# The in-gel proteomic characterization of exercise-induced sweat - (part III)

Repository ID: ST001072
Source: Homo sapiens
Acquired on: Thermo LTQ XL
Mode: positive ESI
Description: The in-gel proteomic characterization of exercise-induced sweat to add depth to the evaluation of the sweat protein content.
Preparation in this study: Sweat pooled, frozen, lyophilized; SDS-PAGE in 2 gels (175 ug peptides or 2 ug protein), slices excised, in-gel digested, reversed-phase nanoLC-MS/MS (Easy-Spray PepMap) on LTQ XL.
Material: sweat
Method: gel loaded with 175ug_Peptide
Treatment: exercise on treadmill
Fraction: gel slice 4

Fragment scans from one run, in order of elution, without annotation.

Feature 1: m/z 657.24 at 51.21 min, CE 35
204.00 362
274.12 275
291.66 99
292.27 68
366.21 891
541.49 68
543.00 141
562.91 151
594.12 81
595.11 68
597.35 101
598.29 146
610.87 83
612.75 163
613.36 66
621.10 199
628.02 68
628.94 84
636.30 84
637.19 174
638.65 999
639.33 602

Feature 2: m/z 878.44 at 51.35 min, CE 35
741.77 159
763.39 114
764.29 225
765.29 272
805.99 118
815.92 168
818.56 220
819.49 142
821.45 111
831.73 196
832.45 140
833.51 121
834.17 109
840.08 111
841.70 333
842.48 199
850.52 432
858.02 170
859.28 336
859.91 999
860.58 566
861.44 368

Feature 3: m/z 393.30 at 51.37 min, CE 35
265.30 29
281.25 36
297.85 30
298.95 34
306.54 26
313.15 26
317.01 38
335.15 35
336.13 28
348.17 27
348.99 102
350.06 66
351.30 66
352.00 139
352.96 27
356.93 59
357.95 36
365.17 59
366.09 39
372.90 87
374.96 999
376.11 195

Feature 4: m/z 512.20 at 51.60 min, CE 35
203.91 205
365.75 70
397.94 110
418.08 88
418.95 112
448.40 72
449.39 104
452.08 80
453.08 103
466.02 175
467.37 91
468.29 147
469.06 75
470.04 77
470.96 162
475.11 96
476.11 234
484.08 76
492.39 214
493.35 492
493.96 999
494.98 386

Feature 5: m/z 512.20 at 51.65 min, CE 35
168.02 105
204.06 176
366.13 168
397.70 71
417.92 84
418.98 92
448.76 55
452.52 74
453.18 89
465.25 49
466.31 88
467.46 53
468.30 148
469.26 87
470.88 102
476.07 155
484.02 56
491.99 97
493.06 391
494.00 999
495.08 151
511.80 90

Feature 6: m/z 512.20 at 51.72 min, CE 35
168.11 93
204.08 178
366.07 170
398.07 86
417.98 93
419.02 89
439.25 56
450.14 63
453.19 94
466.28 56
467.37 58
468.05 99
470.52 83
475.60 103
476.32 141
477.29 57
484.03 64
492.09 95
493.25 388
493.99 999
494.90 294
512.17 61

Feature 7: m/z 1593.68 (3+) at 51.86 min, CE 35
770.66 128
859.03 667
965.69 203
1046.32 246
1076.05 168
1190.76 347
1334.13 134
1436.50 428
1456.29 174
1468.98 189
1479.36 135
1497.67 999
1504.42 201
1530.69 229
1533.58 113
1557.74 776
1566.00 544
1572.07 177
1574.06 315
1576.36 214
1652.58 389
1725.98 189

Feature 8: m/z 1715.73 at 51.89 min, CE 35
743.46 205
962.14 169
1121.65 127
1215.69 192
1261.23 151
1317.47 115
1426.62 414
1441.05 278
1512.71 999
1560.47 384
1608.50 256
1618.26 732
1632.03 115
1653.18 313
1686.90 876

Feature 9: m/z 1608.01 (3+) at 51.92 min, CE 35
751.59 74
957.66 57
979.93 42
1005.48 80
1107.25 33
1205.81 34
1227.24 63
1398.87 80
1413.46 999
1462.16 134
1467.09 139
1467.83 133
1493.09 31
1510.18 178
1545.35 74
1571.24 36
1589.26 35
1589.93 167
1726.53 146
1780.63 129
1935.87 180
1974.12 60

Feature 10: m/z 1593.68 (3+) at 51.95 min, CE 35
886.79 221
981.78 383
991.69 186
994.70 240
1015.01 178
1051.75 496
1128.35 251
1332.76 148
1337.28 203
1420.59 185
1431.28 370
1436.61 357
1438.71 140
1495.54 166
1520.11 999
1531.82 552
1533.66 219
1561.93 305
1575.30 273
1663.88 375
1676.84 345
1963.33 261

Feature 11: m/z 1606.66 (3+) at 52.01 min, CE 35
860.80 84
956.19 155
1049.40 178
1100.51 105
1110.34 343
1244.69 561
1273.68 538
1362.74 125
1411.73 519
1412.33 400
1413.51 435
1424.78 310
1443.15 79
1456.77 100
1509.29 965
1552.09 508
1577.88 100
1582.69 571
1587.50 999
1588.41 779
1790.28 759
1999.09 970

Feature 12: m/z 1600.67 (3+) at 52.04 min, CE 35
930.38 53
1127.38 33
1325.53 97
1347.88 192
1372.97 68
1461.76 110
1476.62 73
1502.95 376
1528.71 55
1532.05 101
1555.59 198
1564.25 226
1569.30 51
1570.99 217
1578.46 69
1755.45 999
1853.59 47

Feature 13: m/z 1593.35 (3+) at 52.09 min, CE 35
612.63 194
656.58 250
811.49 355
928.50 389
1026.72 788
1043.55 121
1164.42 205
1227.55 443
1237.96 417
1308.90 230
1418.35 266
1448.71 142
1467.13 918
1487.61 141
1531.64 234
1550.72 147
1557.58 347
1559.37 671
1564.68 197
1574.39 209
1575.65 999
1977.92 227

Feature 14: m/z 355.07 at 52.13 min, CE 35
256.99 25
261.05 28
267.06 999
282.82 24
284.94 101
291.22 32
297.16 37
299.07 34
309.19 53
310.23 28
311.02 85
313.95 95
319.28 35
325.51 31
326.28 50
327.18 63
335.15 92
336.32 218
337.05 693
338.08 68
339.08 71
354.81 81

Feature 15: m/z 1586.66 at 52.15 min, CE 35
834.59 221
868.85 480
875.07 489
915.83 279
923.28 174
927.77 268
961.44 771
1212.65 992
1229.27 278
1251.76 248
1255.48 470
1346.33 288
1369.84 221
1402.39 247
1433.53 238
1507.28 276
1510.25 463
1553.79 999
1567.78 209
1569.77 341

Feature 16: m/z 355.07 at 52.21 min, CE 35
240.94 22
260.86 36
267.02 999
281.05 30
284.48 35
285.10 70
291.16 22
296.99 27
308.89 38
310.13 29
311.04 45
313.05 28
314.05 75
318.98 67
325.15 36
327.16 65
334.95 81
336.33 199
337.09 427
338.09 86
339.15 26
354.76 49

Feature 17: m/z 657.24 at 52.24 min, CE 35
204.03 266
274.09 189
292.10 161
366.11 592
520.93 99
529.04 51
542.96 199
562.65 110
563.81 79
593.96 65
594.87 56
597.96 60
611.20 59
612.27 52
613.14 113
614.07 54
618.90 72
621.01 257
636.68 193
637.34 101
638.98 999
640.21 95

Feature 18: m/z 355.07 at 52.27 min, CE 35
241.17 28
260.99 27
266.94 999
282.26 30
285.00 141
294.96 30
296.08 26
310.95 96
312.11 26
313.27 43
314.04 94
318.06 26
319.10 65
320.17 38
325.20 36
327.12 76
335.12 61
336.17 184
337.00 605
338.09 143
339.16 37
354.92 75

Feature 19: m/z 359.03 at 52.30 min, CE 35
245.15 47
260.18 40
265.06 35
287.27 54
299.12 38
303.10 49
313.12 105
315.13 61
316.17 37
317.18 35
317.99 84
320.09 113
320.95 88
322.33 66
323.21 58
327.11 82
331.22 105
338.90 104
340.27 357
341.00 999
342.13 78
358.87 93

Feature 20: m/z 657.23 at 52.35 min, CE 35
204.02 265
274.04 179
292.15 139
366.17 836
521.04 105
542.39 84
543.01 182
563.03 186
576.93 72
594.19 77
597.00 93
597.93 170
611.00 188
612.43 86
613.14 186
620.98 390
622.00 100
636.21 75
637.07 247
638.50 553
639.24 999
640.31 90

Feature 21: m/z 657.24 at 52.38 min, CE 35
204.12 221
274.17 180
292.11 92
366.02 545
495.13 42
520.77 43
543.04 110
562.75 105
564.09 46
596.93 50
597.80 123
610.69 60
611.63 43
612.81 108
613.97 46
619.04 89
621.02 206
636.68 134
637.47 83
638.24 170
639.09 999
640.34 70

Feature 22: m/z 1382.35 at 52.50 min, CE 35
678.06 241
711.52 365
712.81 241
887.38 239
1061.59 769
1125.96 496
1126.60 344
1138.21 269
1257.16 259
1258.82 218
1309.12 236
1310.75 394
1320.34 325
1324.01 247
1331.67 294
1341.22 497
1343.68 286
1345.91 308
1346.77 289
1347.65 450
1363.59 999
1364.82 335

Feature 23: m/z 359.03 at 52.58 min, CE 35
264.93 37
270.09 39
299.14 57
312.48 56
313.26 60
314.41 72
315.29 86
316.50 45
317.15 52
318.02 127
320.10 53
322.31 57
323.16 81
326.99 38
330.17 49
331.14 60
338.01 46
339.03 155
340.36 376
341.04 999
342.11 91
358.82 123

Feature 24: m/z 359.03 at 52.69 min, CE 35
245.10 44
264.92 54
286.39 82
287.10 60
287.89 31
298.99 50
301.13 36
303.24 32
313.08 58
315.09 107
317.94 164
320.00 30
323.09 70
329.33 46
330.38 58
331.12 44
339.11 194
340.43 424
341.11 999
342.05 97
349.70 44
358.89 176

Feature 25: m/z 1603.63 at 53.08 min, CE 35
1097.81 108
1146.48 256
1149.44 75
1254.92 270
1336.04 95
1378.89 170
1384.78 261
1421.72 200
1432.52 724
1466.70 147
1506.10 766
1554.08 999
1556.43 146
1558.82 149
1568.02 339
1579.95 400
1585.35 286

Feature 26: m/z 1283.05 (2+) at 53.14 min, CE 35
751.53 288
951.86 211
1083.51 358
1123.16 221
1149.19 376
1209.42 438
1222.80 257
1230.06 261
1232.66 343
1244.01 378
1246.47 999
1247.26 418
1265.91 380
1393.21 260
1432.23 252
1472.65 520
1490.71 689
1491.51 659
1538.34 218
1563.60 353
1603.99 283
1907.05 317

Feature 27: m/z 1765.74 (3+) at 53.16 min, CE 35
1027.47 57
1362.44 148
1502.26 112
1533.62 150
1563.67 107
1570.09 133
1643.79 57
1667.60 999
1689.04 174
1728.74 108
1746.53 229

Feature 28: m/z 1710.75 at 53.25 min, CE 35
520.18 106
579.29 616
609.37 127
1014.64 118
1038.72 346
1170.08 357
1180.43 545
1427.64 137
1438.65 149
1460.43 196
1479.49 165
1493.72 470
1498.01 462
1503.44 112
1556.58 85
1583.12 727
1589.00 999
1691.57 93
1693.31 369

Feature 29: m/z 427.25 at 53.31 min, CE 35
326.85 42
328.28 41
333.03 181
341.19 71
355.18 87
368.19 48
370.98 43
381.17 140
382.66 102
383.34 67
385.99 145
390.00 45
391.12 139
391.99 42
397.27 55
398.47 72
399.25 78
407.13 95
408.71 999
409.40 674
410.20 120
426.89 263

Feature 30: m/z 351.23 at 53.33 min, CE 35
199.10 41
239.13 32
251.27 45
257.02 50
265.07 71
269.16 66
277.19 49
278.83 35
291.11 61
293.03 66
295.08 40
305.24 322
306.95 50
309.23 54
310.00 55
310.91 41
315.19 112
323.05 83
331.24 66
333.07 999
333.97 52
350.96 41

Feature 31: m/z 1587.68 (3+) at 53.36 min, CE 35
635.25 156
870.72 215
1139.56 384
1260.28 368
1286.88 129
1357.32 290
1441.33 952
1446.57 580
1450.06 505
1454.62 199
1480.96 136
1483.55 999
1523.08 179
1547.02 207
1550.30 480
1551.85 169
1552.66 861
1566.93 192
1568.51 381
1569.76 286
1822.18 599
1878.38 487

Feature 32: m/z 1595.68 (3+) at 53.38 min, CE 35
1077.57 175
1121.79 171
1269.55 155
1390.66 120
1400.75 110
1413.24 135
1449.07 332
1466.67 273
1494.82 112
1497.80 999
1498.42 255
1549.78 223
1558.12 196
1560.75 254
1572.93 168
1574.95 388
1577.79 376
1580.11 145
1581.90 170
1764.03 171
1881.29 140
1918.52 613

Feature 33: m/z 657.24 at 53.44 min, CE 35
204.10 396
274.09 215
291.93 231
366.11 960
521.05 85
542.36 73
543.08 133
562.95 154
566.47 49
593.63 54
597.27 140
597.97 93
599.18 53
611.04 159
612.92 121
618.89 109
619.91 70
620.89 175
636.96 211
638.24 204
638.96 999
639.72 200

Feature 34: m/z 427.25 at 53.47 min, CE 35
211.09 61
298.94 66
314.58 69
327.89 66
332.90 195
352.96 67
381.58 150
383.00 320
384.03 110
385.38 121
386.10 168
389.09 56
390.37 53
391.08 125
391.87 59
397.87 58
399.05 86
407.01 277
408.61 871
409.23 999
410.07 170
426.93 157

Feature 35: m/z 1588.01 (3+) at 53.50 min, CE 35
1085.28 175
1322.62 429
1352.75 97
1408.99 198
1450.63 298
1462.03 286
1491.35 719
1514.06 494
1523.85 413
1569.94 999

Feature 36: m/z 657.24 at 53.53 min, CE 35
204.10 381
274.22 200
292.02 272
366.17 922
520.83 87
542.61 108
543.21 128
562.71 83
583.13 103
592.87 80
597.12 119
598.18 78
611.18 109
612.80 184
618.77 138
620.98 314
621.96 82
628.99 82
636.89 300
638.34 288
638.95 999
639.72 219

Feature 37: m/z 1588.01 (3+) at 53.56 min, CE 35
940.28 109
951.53 271
1092.95 549
1134.47 115
1214.90 112
1225.66 121
1391.35 164
1397.59 98
1400.58 200
1480.39 133
1489.86 164
1497.24 736
1508.04 140
1545.80 389
1548.89 999
1550.98 283
1554.07 194
1646.16 143
1646.92 169

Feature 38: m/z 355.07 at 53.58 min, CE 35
227.11 39
260.81 57
266.96 999
268.83 35
284.98 188
291.14 35
296.99 30
308.99 52
310.46 66
311.25 71
311.98 33
313.30 31
314.01 94
318.97 86
326.21 38
327.14 30
335.01 73
336.41 389
337.02 651
337.88 131
339.04 74
354.94 57

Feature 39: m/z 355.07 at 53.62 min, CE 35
225.96 22
260.94 36
267.05 999
269.10 26
283.06 30
284.03 25
284.93 111
295.13 22
297.15 29
309.14 35
310.22 27
311.03 80
313.81 104
318.86 65
325.19 26
326.94 45
334.83 47
336.27 157
337.05 599
338.16 61
339.09 40
354.94 63

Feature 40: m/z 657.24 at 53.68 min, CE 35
204.10 315
274.17 202
291.86 76
366.14 773
520.66 141
543.08 252
563.15 356
580.99 57
582.83 59
593.83 65
597.55 272
610.78 78
611.94 66
612.98 169
615.93 71
618.85 74
620.72 179
621.39 113
636.76 183
638.47 713
639.11 999
639.90 234

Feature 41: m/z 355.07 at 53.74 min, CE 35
229.08 28
260.98 27
267.05 999
280.99 26
284.19 30
285.02 130
297.06 30
299.01 26
308.50 35
309.29 34
310.77 80
312.97 42
314.00 69
318.43 55
319.18 62
327.22 37
335.12 78
336.20 195
336.98 657
338.06 61
338.96 40
355.03 65

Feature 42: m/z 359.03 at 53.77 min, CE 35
260.75 34
265.01 30
267.62 45
271.11 55
287.24 29
300.00 45
301.96 38
303.01 40
313.25 65
314.24 57
315.08 72
317.38 56
318.08 50
323.04 62
327.10 28
328.91 28
331.12 47
339.06 104
340.36 327
341.02 999
342.11 81
358.75 99

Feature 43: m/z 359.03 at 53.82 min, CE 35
232.47 26
264.87 59
298.04 28
299.99 32
300.92 40
312.10 36
314.30 40
315.16 53
317.07 52
317.90 108
323.10 62
327.00 37
330.24 52
331.15 41
338.22 29
339.04 86
340.30 249
340.98 999
341.90 48
342.81 27
344.03 26
358.70 102

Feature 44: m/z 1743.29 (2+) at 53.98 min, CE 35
709.62 562
745.24 192
973.78 471
1070.77 93
1102.74 356
1115.72 380
1453.19 244
1606.66 205
1626.25 141
1645.15 999
1653.29 409
1654.87 444
1689.74 181
1698.96 430
1704.85 366
1707.70 198
1723.84 310
1725.64 882
1727.06 300
1746.15 166
1950.42 327

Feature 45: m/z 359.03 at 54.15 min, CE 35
261.03 30
264.97 48
269.33 28
298.11 31
303.09 35
304.84 26
313.04 42
314.72 76
315.36 43
317.27 71
318.02 83
321.04 28
323.09 61
326.96 78
329.46 28
330.19 55
331.11 83
338.84 114
340.24 329
341.02 999
341.97 83
358.73 136

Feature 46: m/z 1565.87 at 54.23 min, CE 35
496.95 156
606.47 999
688.63 295
938.58 389
995.34 156
998.53 445
1061.84 378
1158.19 215
1358.89 585
1406.70 317
1434.63 878
1459.40 171
1503.63 444
1518.31 675
1527.71 244
1529.59 302
1547.68 763

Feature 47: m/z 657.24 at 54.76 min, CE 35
204.04 120
274.14 97
291.99 65
366.27 178
542.84 165
543.80 59
563.01 238
579.52 61
595.03 117
598.01 107
610.81 179
612.71 277
613.88 84
615.89 68
620.79 194
621.52 65
629.09 65
636.97 262
638.37 243
639.04 999
639.93 116
657.30 77

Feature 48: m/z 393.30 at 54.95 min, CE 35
280.80 38
281.43 42
299.10 94
331.06 30
334.15 38
335.13 32
337.07 52
347.21 43
349.02 61
350.01 57
351.68 162
352.74 59
356.72 33
357.37 39
361.08 37
363.06 29
365.06 102
366.07 38
373.01 97
374.93 999
375.97 261
392.94 66

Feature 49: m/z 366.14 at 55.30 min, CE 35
126.04 78
137.96 698
167.18 69
168.09 493
186.07 255
204.05 999
272.03 70
277.80 107
306.80 68
308.79 79
320.21 82
321.24 81
322.26 123
323.15 88
324.96 239
330.03 112
337.30 124
338.31 122
346.16 110
347.37 765
348.15 997
349.11 280

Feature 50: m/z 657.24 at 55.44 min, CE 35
204.03 315
274.18 200
292.25 107
366.14 774
543.03 294
562.92 281
564.04 137
593.27 157
594.31 109
598.01 143
599.22 110
610.91 222
612.56 184
613.25 237
616.01 109
620.27 106
621.04 378
626.97 103
637.01 307
638.52 611
639.16 999
639.96 178

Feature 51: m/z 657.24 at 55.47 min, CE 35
204.01 164
274.11 152
292.00 120
366.13 620
520.92 87
543.17 117
562.98 136
582.81 63
585.22 87
593.15 93
597.90 87
610.80 94
612.61 168
615.59 63
618.99 118
621.16 344
629.11 69
630.11 76
636.38 75
637.13 210
638.44 295
639.14 999

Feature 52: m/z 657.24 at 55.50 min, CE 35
204.03 149
274.14 101
292.13 103
365.98 570
521.12 99
543.08 182
562.82 118
563.90 63
593.86 61
597.44 65
610.74 113
612.72 179
613.61 102
616.01 54
619.05 100
620.26 91
621.12 158
637.05 158
637.96 75
638.87 999
639.94 173
647.53 80

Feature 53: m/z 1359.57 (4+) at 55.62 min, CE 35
888.74 290
999.81 374
1027.57 322
1222.74 390
1226.93 352
1245.10 390
1268.41 271
1273.62 275
1285.97 227
1315.17 269
1323.51 370
1339.59 688
1340.88 782
1341.63 999
1388.26 458
1504.97 227
1547.17 791
1586.81 429
1623.51 247
1748.97 263
1760.15 436
1804.32 478

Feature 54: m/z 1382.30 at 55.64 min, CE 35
657.26 67
846.79 58
890.51 82
948.09 89
1107.65 84
1163.16 332
1170.59 87
1192.46 178
1235.76 999
1255.23 51
1264.02 93
1300.27 152
1307.54 124
1308.78 751
1335.53 87
1344.84 121
1346.14 282
1353.87 97
1360.83 105
1363.70 277
1364.40 90
1365.30 105

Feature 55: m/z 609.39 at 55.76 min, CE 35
473.08 89
481.05 38
494.05 33
494.94 111
496.00 33
513.22 64
514.97 110
515.91 111
522.22 41
548.67 59
549.81 59
550.92 68
563.13 70
565.18 100
568.41 33
570.96 69
572.91 303
588.96 156
590.38 100
591.09 999
592.25 105
599.69 35

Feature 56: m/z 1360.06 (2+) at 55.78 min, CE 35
1113.23 310
1174.59 157
1177.85 178
1189.05 158
1231.61 189
1234.25 240
1245.63 158
1246.40 159
1293.62 297
1306.15 324
1322.51 188
1323.70 237
1328.17 168
1333.47 215
1338.06 376
1341.34 999
1342.72 332
1470.72 518
1593.14 170
1629.54 293
1701.63 169
1935.15 166

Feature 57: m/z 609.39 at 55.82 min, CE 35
472.77 66
480.74 49
495.14 168
515.01 156
523.05 50
538.13 49
549.21 83
550.45 100
553.01 65
562.90 89
565.11 105
566.08 66
567.51 75
571.05 62
572.04 47
572.99 257
573.96 45
589.00 203
590.37 314
591.07 999
592.03 253
609.65 74

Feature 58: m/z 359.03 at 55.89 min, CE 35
265.00 44
269.13 38
270.95 40
286.96 45
299.11 41
303.15 43
313.11 39
314.14 115
315.30 85
317.01 69
317.90 133
322.30 31
323.14 92
327.08 59
330.13 38
331.08 101
339.05 138
340.33 243
341.01 999
342.05 110
344.11 34
358.75 105

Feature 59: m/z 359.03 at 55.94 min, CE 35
231.20 29
269.05 31
270.16 51
279.01 40
288.34 52
302.08 33
303.28 29
312.39 38
313.33 50
314.59 93
315.22 62
317.18 54
317.92 83
323.30 39
327.02 41
331.09 96
336.01 30
338.88 74
340.29 359
341.03 999
343.11 32
358.70 58

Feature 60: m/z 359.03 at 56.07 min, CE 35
264.91 48
270.23 44
279.15 34
284.98 26
287.02 29
297.75 24
304.92 49
313.13 27
313.81 28
314.86 140
315.92 28
316.85 22
317.96 136
322.16 24
322.99 75
331.18 79
339.02 169
340.26 139
341.00 999
342.04 95
343.21 35
358.69 99

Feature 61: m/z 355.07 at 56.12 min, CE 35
261.05 35
266.94 999
268.99 55
281.09 81
285.01 134
290.92 44
294.87 46
309.18 41
310.39 61
311.10 80
313.04 42
313.99 156
319.13 68
326.18 36
326.97 107
334.61 36
335.56 99
336.49 219
337.11 578
338.02 61
339.06 61
354.74 60

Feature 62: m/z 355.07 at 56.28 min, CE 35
261.06 32
267.01 999
281.11 30
283.21 25
284.48 50
285.09 96
295.04 37
297.21 24
309.12 67
311.21 59
313.14 37
313.97 89
319.14 37
325.06 41
326.24 44
327.19 55
334.77 58
336.28 188
337.07 604
338.07 45
339.10 64
355.04 56

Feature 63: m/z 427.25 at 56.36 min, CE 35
298.92 45
313.09 77
331.15 46
332.90 148
355.30 50
365.26 66
366.21 58
367.16 53
368.28 52
381.14 82
381.98 32
383.07 207
385.26 38
385.96 110
388.85 34
391.15 150
398.46 60
399.21 80
407.06 133
408.31 235
409.10 999
410.00 149
